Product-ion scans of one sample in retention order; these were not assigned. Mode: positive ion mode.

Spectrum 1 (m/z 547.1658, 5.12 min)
385.1310:4 396.1241:4 397.1330:13 398.1390:16 412.1259:4 473.1648:5 490.1707:7 491.1755:48 519.1709:100 547.1644:84

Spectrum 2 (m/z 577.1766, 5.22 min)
489.1566:4 490.1680:12 506.1624:6 517.1607:6 518.1635:10 534.1578:100 545.1518:5 546.1562:12 549.1812:52 577.1758:51

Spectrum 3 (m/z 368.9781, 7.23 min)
147.9352:3 305.1179:3 316.9882:32 318.9850:65 332.0113:52 334.0085:100 353.9510:4 368.9780:82

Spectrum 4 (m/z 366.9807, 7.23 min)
316.9879:66 332.0116:100 351.9570:4 366.9803:55

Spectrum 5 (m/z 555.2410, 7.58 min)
91.0574:6 223.0638:4 225.0423:4 285.0103:6 299.0624:4 300.0635:8 355.0712:6 356.0704:10 537.2271:40 555.2373:100

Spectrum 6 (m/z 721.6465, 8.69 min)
116.0707:27 211.9970:4 242.0853:4 304.1474:4 352.2850:16 380.3159:52 439.3883:5 457.8040:4 650.7017:5 721.6446:100

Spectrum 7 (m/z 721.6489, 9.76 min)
116.0707:16 336.3271:5 352.2852:6 380.3153:44 383.4319:5 385.9171:4 439.3852:6 577.5614:4 721.6464:100

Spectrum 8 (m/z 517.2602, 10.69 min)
127.0255:2 341.9112:2 364.8782:2 488.2179:11 500.7199:2 502.2369:3 517.2598:100

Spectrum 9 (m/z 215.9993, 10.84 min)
83.9306:2 87.9771:100 173.9886:62

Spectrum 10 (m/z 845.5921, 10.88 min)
130.0697:4 153.9193:5 479.2465:5 523.2700:10 549.2858:17 556.4000:5 566.2925:7 567.2946:27 827.5892:12 845.5917:100

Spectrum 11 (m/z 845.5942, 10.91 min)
347.8270:4 450.7521:3 523.2733:5 549.2823:6 566.2881:10 567.2947:15 801.5630:7 827.5820:14 839.7472:4 845.5936:100

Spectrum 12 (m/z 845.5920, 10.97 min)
463.2501:4 489.2652:3 566.2943:3 567.2955:9 577.3150:4 725.1658:3 753.3121:3 801.5687:11 827.5828:16 845.5938:100

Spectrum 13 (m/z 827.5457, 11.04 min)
435.2215:6 477.2273:15 478.2366:4 497.5944:4 508.2469:6 535.2352:22 536.2410:5 550.2575:100 551.2650:27 827.5485:23

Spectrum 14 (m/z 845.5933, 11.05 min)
143.0744:2 451.2813:2 477.2648:2 551.3001:3 577.3177:4 773.5699:4 799.5920:2 801.5676:14 827.5799:16 845.5930:100

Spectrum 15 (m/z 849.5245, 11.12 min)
404.2931:5 499.2129:7 529.2534:6 555.2377:12 572.2379:19 573.2473:100 573.3292:4 849.5272:9

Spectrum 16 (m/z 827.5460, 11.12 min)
435.2200:6 477.2289:17 478.2344:5 508.2485:5 535.2341:28 536.2366:9 550.2571:100 551.2642:29 827.5439:25

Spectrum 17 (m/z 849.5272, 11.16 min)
423.3626:4 477.2353:6 499.2106:16 529.2529:5 555.2315:5 555.7655:4 572.2390:24 573.2473:100 595.0100:5 849.5361:11

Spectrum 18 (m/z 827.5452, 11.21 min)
435.2186:5 477.2290:24 478.2309:10 493.2236:3 508.2457:5 535.2335:32 536.2361:19 550.2573:100 551.2634:35 827.5427:45

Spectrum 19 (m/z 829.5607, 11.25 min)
437.2316:7 479.2439:22 480.2488:4 510.2609:7 523.2333:12 537.2459:4 551.2580:5 552.2726:100 553.2797:37 829.5566:31

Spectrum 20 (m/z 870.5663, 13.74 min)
459.2171:58 460.2234:23 492.2501:18 519.2401:52 520.2482:17 531.2385:58 533.2546:41 591.2589:21 592.2671:48 870.5637:100

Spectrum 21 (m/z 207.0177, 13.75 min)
115.9641:100 116.9719:6 133.9746:23 148.0867:3 156.9907:4 165.1136:4 165.9910:9 184.0015:13 190.0971:3

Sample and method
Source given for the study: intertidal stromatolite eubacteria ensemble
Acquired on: Q Exactive
Preparation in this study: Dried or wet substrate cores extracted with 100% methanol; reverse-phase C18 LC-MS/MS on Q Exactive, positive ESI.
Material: stromatolite substrate core
Setting: Middle of pool
Time: day 2
Core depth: 4-5cm
Method: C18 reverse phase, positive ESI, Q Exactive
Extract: methanol (100%)
Data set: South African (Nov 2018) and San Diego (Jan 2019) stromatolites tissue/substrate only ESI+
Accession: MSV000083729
